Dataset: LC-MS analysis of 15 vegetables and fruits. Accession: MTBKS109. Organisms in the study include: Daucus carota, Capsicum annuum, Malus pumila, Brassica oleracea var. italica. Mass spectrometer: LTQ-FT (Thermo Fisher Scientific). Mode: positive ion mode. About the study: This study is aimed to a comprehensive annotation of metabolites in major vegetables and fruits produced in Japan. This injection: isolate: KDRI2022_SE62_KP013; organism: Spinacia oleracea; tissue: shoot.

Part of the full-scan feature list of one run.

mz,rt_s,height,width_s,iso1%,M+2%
209.153,2708,2.4e4,18,-,-
198.185,2708,1.7e4,145,-,-
787.413,2712,1.7e5,18,39,-
650.267,2712,6.2e4,20,-,-
695.697,2712,4.8e4,14,-,-
506.203,2712,3.3e4,13,-,-
695.954,2712,2.2e4,18,-,-
1124.091,2712,1.6e4,43,-,-
425.093,2715,8.9e4,21,-,-
437.202,2715,3.4e4,13,-,-
333.060,2718,1.0e5,17,-,-
619.204,2718,8.6e4,20,-,-
871.171,2718,8.6e4,17,-,-
501.162,2718,4.4e4,13,-,-
787.283,2718,4.1e4,20,41,-
832.986,2718,3.7e4,17,-,-
833.432,2718,3.6e4,17,-,-
877.178,2718,3.3e4,18,-,-
860.178,2718,3.3e4,13,-,-
964.821,2718,2.9e4,18,-,-
832.759,2718,1.5e4,18,-,-
1039.333,2721,1.4e5,16,46,-
1111.284,2721,9.4e4,12,-,-
1111.033,2721,8.4e4,24,87,-
1098.074,2721,4.0e4,13,-,-
1009.282,2721,3.8e4,16,-,-
846.068,2721,1.7e4,24,-,-
391.283,2721,1.6e4,96,-,-
726.126,2721,1.4e4,18,-,-
633.239,2725,6.0e4,18,-,-
1111.791,2725,5.9e4,12,-,-
854.417,2725,5.6e4,12,-,-
1075.030,2725,5.3e4,9,-,-
735.398,2725,3.7e4,11,-,-
649.237,2725,3.2e4,21,-,-
445.170,2725,2.8e4,25,-,-
1089.282,2728,1.6e5,11,112,-
1090.035,2728,1.1e5,11,-,-
753.405,2728,8.4e4,14,-,-
1153.512,2728,6.9e4,11,129,-
1089.023,2728,5.2e4,11,-,-
865.881,2728,5.1e4,11,-,-
697.116,2728,3.3e4,26,-,-
771.405,2728,2.4e4,22,-,-
607.343,2728,1.9e4,11,-,-
814.105,2730,6.0e4,11,48,-
814.773,2730,5.0e4,11,-,-
523.109,2730,4.4e4,25,-,-
855.339,2730,4.1e4,43,-,-
536.236,2730,3.1e4,15,-,-
1135.540,2730,1.7e4,15,-,-
631.204,2730,1.4e4,15,-,-
933.231,2732,1.1e5,19,45,-
821.325,2732,9.4e4,11,55,-
473.202,2732,9.1e4,23,20,-
709.272,2732,7.5e4,19,40,-
509.311,2732,7.0e4,16,-,-
927.357,2732,4.2e4,24,-,-
271.165,2732,3.6e4,15,-,-
653.390,2732,3.4e4,12,-,-
711.288,2732,2.9e4,23,-,-
1053.346,2732,2.8e4,16,-,-
838.320,2732,2.2e4,12,-,-
492.304,2732,1.8e4,15,-,-
677.135,2736,6.1e4,36,27,-
357.144,2736,3.7e4,18,-,-
694.166,2736,2.5e4,32,-,-
701.397,2736,2.4e4,32,-,-
683.293,2740,6.4e4,14,-,-
375.155,2740,4.1e4,18,-,-
416.223,2740,3.0e4,16,-,-
579.208,2744,1.1e5,19,29,-
645.160,2744,7.9e4,16,-,-
341.138,2744,7.4e4,19,-,-
323.127,2744,5.6e4,19,-,-
541.171,2744,4.4e4,15,-,-
625.359,2744,2.0e4,34,-,-
660.281,2744,1.8e4,28,-,-
311.128,2748,1.4e5,19,-,-
725.307,2748,4.1e4,22,-,-
652.261,2748,4.0e4,15,-,-
680.776,2748,3.0e4,14,74,-
973.470,2752,1.7e5,26,51,-
1298.606,2752,1.5e5,18,68,-
1135.520,2752,1.4e5,22,-,-
1119.526,2752,1.0e5,18,-,-
629.368,2752,8.8e4,14,-,-
1003.478,2752,8.4e4,18,49,-
844.434,2752,7.2e4,26,-,-
987.485,2752,6.8e4,18,-,-
542.349,2752,6.2e4,14,-,-
631.345,2752,6.0e4,14,-,-
583.363,2752,6.0e4,14,-,-
437.305,2752,4.9e4,14,-,-
665.282,2752,4.0e4,30,-,-
622.212,2752,3.2e4,25,-,-
1284.608,2752,3.0e4,14,-,-
587.216,2752,2.4e4,37,-,-
272.055,2752,1.8e4,21,-,-
847.230,2755,1.6e5,18,-,-
439.181,2755,4.8e4,14,-,-
841.121,2755,2.0e4,21,-,-
444.152,2758,4.7e4,17,-,-
395.295,2758,4.5e4,13,-,-
780.294,2758,3.7e4,26,-,-
702.277,2758,3.0e4,29,-,-
570.208,2758,2.7e4,16,-,-
847.057,2758,2.0e4,52,-,-
935.246,2762,1.6e5,17,-,-
700.272,2762,1.1e5,14,-,-
591.207,2762,1.1e5,16,-,-
901.410,2762,4.0e4,24,-,-
826.308,2762,3.4e4,14,-,-
626.245,2764,9.7e4,24,32,-
415.216,2764,5.6e4,12,-,-
503.190,2764,4.4e4,16,-,-
843.362,2769,1.7e5,17,-,-
785.266,2769,3.0e4,34,-,-
489.285,2774,1.0e5,15,-,-
1120.596,2774,2.1e4,22,-,-
347.222,2779,1.7e5,19,-,-
484.185,2779,1.7e5,22,-,-
225.148,2779,6.8e4,22,-,-
207.138,2779,5.8e4,19,-,-
281.065,2779,4.6e4,22,-,-
965.256,2788,1.7e5,26,-,-
481.315,2788,5.6e4,37,-,-
757.247,2792,1.7e5,15,41,-
463.305,2792,1.2e5,15,-,-
1017.461,2792,1.1e5,15,-,-
445.294,2792,9.6e4,15,-,-
785.377,2792,4.4e4,24,-,-
431.190,2796,1.3e5,20,-,-
493.316,2796,9.5e4,16,-,-
1053.344,2796,8.8e4,16,-,-
233.117,2796,7.1e4,16,-,-
469.145,2796,5.6e4,16,-,-
511.328,2796,5.5e4,12,-,-
476.249,2796,5.1e4,27,28,-
475.307,2796,4.0e4,10,-,-
251.128,2799,1.9e5,18,-,-
659.271,2799,1.4e5,20,38,-
669.167,2799,1.1e5,20,-,-
967.388,2799,1.1e5,16,45,-
985.379,2799,9.5e4,14,-,-
828.311,2799,9.2e4,13,-,-
738.311,2799,9.2e4,14,-,-
1195.501,2799,7.8e4,22,-,-
612.644,2799,7.1e4,94,-,-
962.239,2799,5.3e4,65,-,-
889.411,2799,4.8e4,10,-,-
787.389,2799,3.8e4,40,-,-
506.192,2799,3.3e4,12,-,-
847.070,2799,3.0e4,50,-,-
788.275,2802,1.2e5,17,-,-
1015.370,2802,9.2e4,13,56,-
770.261,2802,7.2e4,20,47,-
674.481,2802,4.9e4,51,-,-
313.080,2802,4.3e4,19,-,-
227.082,2802,3.6e4,26,-,-
188.070,2802,3.5e4,21,-,-
567.131,2802,2.2e4,23,-,-
521.092,2804,1.4e5,20,-,-
789.351,2804,8.8e4,13,-,-
750.202,2804,8.0e4,16,-,-
614.738,2804,7.7e4,76,-,-
748.639,2804,6.2e4,36,-,-
671.960,2804,5.8e4,40,-,-
611.159,2804,5.0e4,10,-,-
603.171,2804,3.8e4,16,-,-
959.671,2804,3.6e4,56,-,-
839.162,2804,2.3e4,23,-,-
273.087,2806,1.8e5,23,-,-
598.215,2806,1.5e5,26,30,-
329.053,2806,1.2e5,29,-,-
579.172,2806,1.1e5,23,52,-
569.140,2806,8.1e4,19,-,-
919.250,2806,6.4e4,13,-,-
511.157,2806,5.7e4,28,-,-
983.362,2806,5.5e4,23,54,-
628.296,2806,4.3e4,13,-,-
751.766,2806,3.5e4,32,-,-
322.139,2806,2.3e4,8,-,-
706.344,2808,1.8e5,13,-,-
308.124,2808,1.8e5,29,16,-
336.155,2808,1.8e5,26,19,-
518.259,2808,1.4e5,25,-,-
619.143,2808,5.5e4,22,-,-
447.128,2808,5.1e4,13,-,-
495.184,2808,3.1e4,21,-,-
291.071,2808,2.2e4,19,-,-
519.331,2812,1.1e5,20,31,-
473.325,2812,8.1e4,14,-,-
683.147,2812,6.0e4,14,-,-
665.389,2812,5.5e4,22,-,-
501.321,2812,5.4e4,22,-,-
422.193,2812,2.9e4,25,-,-
307.092,2812,1.6e4,11,-,-
526.219,2814,1.0e5,14,-,-
841.422,2814,9.3e4,18,49,-
665.283,2814,3.5e4,34,-,-
853.299,2814,2.5e4,46,-,-
767.384,2817,7.3e4,12,-,-
787.214,2817,3.7e4,25,-,-
833.213,2820,1.3e5,17,43,-
309.097,2820,1.3e5,14,-,-
740.258,2820,5.3e4,14,-,-
373.139,2820,3.7e4,14,-,-
405.165,2820,3.5e4,17,-,-
578.152,2820,2.1e4,14,-,-
855.174,2824,5.7e4,19,-,-
626.239,2824,4.1e4,26,-,-
589.191,2824,3.9e4,14,-,-
966.348,2829,2.7e4,36,-,-
675.272,2829,1.6e4,30,-,-
487.085,2834,8.3e4,20,-,-
591.337,2834,6.3e4,24,-,-
721.379,2838,6.4e4,16,-,-
395.295,2838,5.1e4,16,-,-
413.306,2838,3.5e4,24,-,-
622.213,2841,9.5e4,25,44,-
891.205,2841,2.5e4,24,-,-
540.228,2841,2.4e4,29,-,-
846.074,2841,2.1e4,27,-,-
885.188,2844,1.1e5,19,36,-
869.214,2844,6.0e4,28,-,-
846.950,2844,3.6e4,16,-,-
846.885,2844,3.4e4,28,-,-
847.574,2844,2.9e4,16,-,-
847.508,2844,2.9e4,24,-,-
786.275,2844,2.1e4,12,-,-
1083.362,2848,1.4e5,16,-,-
609.218,2848,1.2e5,40,31,-
495.112,2848,2.9e4,12,-,-
463.607,2848,1.8e4,12,-,-
169.452,2848,1.7e4,21,-,-
335.160,2850,1.7e5,21,23,-
874.241,2850,9.1e4,19,-,-
309.097,2850,4.7e4,18,-,-
388.160,2850,3.5e4,19,-,-
853.397,2850,3.4e4,28,-,-
611.364,2850,2.5e4,13,-,-
821.250,2850,1.9e4,13,-,-
753.407,2853,1.4e5,14,-,-
519.208,2853,8.6e4,18,-,-
770.264,2853,7.8e4,28,38,-
289.165,2853,5.9e4,18,-,-
357.144,2853,1.8e4,14,-,-
785.180,2857,1.1e5,12,-,-
439.284,2857,6.2e4,15,-,-
324.207,2857,3.9e4,333,-,-
611.162,2862,5.7e4,16,-,-
977.262,2865,1.1e5,11,-,-
949.263,2865,1.0e5,16,-,-
520.208,2865,8.5e4,21,39,-
441.300,2865,8.4e4,11,-,-
709.269,2865,5.4e4,21,-,-
347.222,2865,3.2e4,16,-,-
675.268,2865,2.8e4,66,-,-
502.120,2865,1.7e4,39,-,-
788.276,2869,1.4e5,21,44,-
1263.496,2869,1.3e5,29,66,-
1057.415,2869,1.1e5,16,-,-
645.256,2869,6.8e4,16,-,-
750.202,2869,5.1e4,35,-,-
535.106,2869,4.5e4,21,-,-
928.361,2869,3.4e4,16,-,-
1059.417,2869,2.6e4,16,-,-
676.274,2869,2.1e4,86,-,-
840.439,2869,2.0e4,41,-,-
779.398,2873,9.0e4,13,-,-
475.042,2873,3.9e4,55,-,-
846.233,2873,2.4e4,35,-,-
964.819,2878,2.8e4,18,-,-
394.207,2882,1.4e5,22,-,-
497.113,2882,1.1e5,18,-,-
349.149,2882,1.1e5,22,-,-
313.128,2882,1.1e5,22,-,-
387.105,2882,9.6e4,22,-,-
526.217,2882,9.0e4,18,-,-
741.133,2882,5.7e4,26,-,-
371.131,2882,5.3e4,17,-,-
290.087,2882,4.2e4,17,-,-
249.060,2882,3.2e4,17,-,-
674.481,2882,3.2e4,90,-,-
864.275,2882,3.1e4,17,-,-
967.411,2882,3.1e4,54,-,-
511.325,2882,2.9e4,17,-,-
670.706,2882,2.2e4,80,-,-
751.762,2882,1.9e4,69,-,-
587.123,2886,1.2e5,21,-,-
779.278,2886,7.4e4,17,-,-
815.277,2886,7.3e4,21,50,-
604.153,2886,4.2e4,17,-,-
231.050,2886,3.5e4,17,-,-
751.772,2886,2.3e4,60,-,-
380.192,2886,1.8e4,17,-,-
627.374,2890,1.1e5,17,-,-
611.378,2890,7.7e4,17,-,-
537.125,2890,7.2e4,17,-,-
748.355,2890,6.0e4,17,-,-
593.368,2890,5.7e4,17,-,-
413.107,2890,5.5e4,21,-,-
1124.099,2890,2.0e4,44,-,-
841.131,2890,2.0e4,39,-,-
339.071,2895,1.9e5,31,17,-
206.081,2895,1.7e5,40,13,-
677.136,2895,9.1e4,28,31,-
503.116,2895,6.6e4,24,-,-
823.171,2895,6.4e4,17,-,-
1057.170,2895,5.9e4,42,52,72
502.137,2895,5.0e4,20,-,-
501.103,2895,4.6e4,35,-,-
321.060,2895,4.5e4,35,-,-
147.044,2895,3.5e4,38,-,-
527.077,2895,3.3e4,47,-,-
1068.103,2895,2.9e4,33,-,-
475.181,2895,2.6e4,18,-,-
384.129,2895,1.9e4,26,-,-
865.139,2899,9.5e4,35,82,-
696.112,2899,8.8e4,31,65,-
854.386,2899,7.2e4,31,-,-
671.418,2899,4.5e4,13,-,-
293.081,2899,4.1e4,27,-,-
542.213,2899,3.8e4,21,-,-
704.093,2899,3.6e4,38,87,-
660.274,2899,2.2e4,26,-,-
792.380,2904,1.5e5,16,-,-
1069.115,2904,6.8e4,38,-,-
731.054,2904,6.4e4,37,44,-
721.101,2904,3.3e4,43,-,-
720.104,2904,2.0e4,23,-,-
429.301,2904,2.0e4,16,-,-
715.089,2907,1.3e5,33,34,-
521.093,2907,9.7e4,17,-,-
377.027,2907,7.8e4,37,-,-
595.129,2907,7.4e4,14,-,-
1032.222,2907,6.1e4,30,43,-
699.117,2907,5.3e4,26,-,-
517.191,2907,4.9e4,14,-,-
410.138,2907,4.9e4,17,-,-
730.050,2907,3.7e4,33,-,-
1053.150,2907,3.2e4,30,-,-
519.332,2907,3.0e4,16,-,-
473.323,2907,1.5e4,20,-,-
817.218,2910,1.3e5,17,38,-
571.130,2910,4.0e4,12,-,-
434.017,2910,3.1e4,46,-,-
967.430,2910,2.7e4,12,-,-
696.297,2910,2.6e4,9,-,-
474.035,2910,2.1e4,36,-,-
409.037,2910,1.4e4,22,-,-
397.310,2913,1.9e5,12,30,-
1036.498,2913,1.4e5,17,54,-
1339.525,2913,8.5e4,12,-,-
247.108,2913,8.0e4,20,-,-
719.103,2913,5.4e4,55,-,-
416.205,2913,3.8e4,9,-,-
712.344,2913,3.4e4,17,-,-
372.144,2913,3.3e4,20,-,-
407.082,2913,3.1e4,18,-,-
480.716,2916,1.7e5,14,50,-
607.202,2916,1.6e5,21,35,-
536.340,2916,1.5e5,14,39,-
1060.427,2916,9.0e4,11,157,-
425.092,2916,5.3e4,30,-,-
1174.131,2916,4.5e4,14,-,-
1062.098,2916,3.8e4,14,-,-
764.293,2916,2.6e4,16,-,-
392.701,2916,2.5e4,14,-,-
339.107,2916,2.1e4,24,-,-
624.226,2919,6.9e4,18,-,-
805.328,2919,2.9e4,18,-,-
660.279,2919,2.0e4,45,-,-
597.239,2924,1.1e5,18,-,-
614.265,2924,8.7e4,18,-,-
823.339,2924,6.0e4,46,62,-
533.129,2929,1.9e5,20,-,-
695.293,2929,5.7e4,33,-,-
611.365,2935,6.7e4,20,-,-
525.363,2935,4.3e4,23,-,-
305.149,2943,7.0e4,21,-,-
1069.170,2943,4.1e4,21,-,-
1019.471,2946,1.8e5,18,-,-
614.737,2946,1.6e5,35,-,-
673.220,2946,1.6e5,45,-,-
612.644,2946,1.3e5,35,-,-
748.642,2946,1.2e5,35,-,-
1020.487,2946,1.1e5,21,-,-
671.961,2946,9.8e4,35,-,-
1124.103,2946,5.7e4,45,-,-
675.746,2949,1.6e5,22,-,-
747.086,2949,1.2e5,35,-,-
964.821,2949,9.8e4,39,-,-
967.421,2949,9.2e4,41,-,-
962.238,2949,8.9e4,30,-,-
610.564,2949,8.2e4,31,-,-
522.854,2949,6.2e4,17,-,-
522.907,2949,6.2e4,21,-,-
104.624,2949,5.9e4,26,-,-
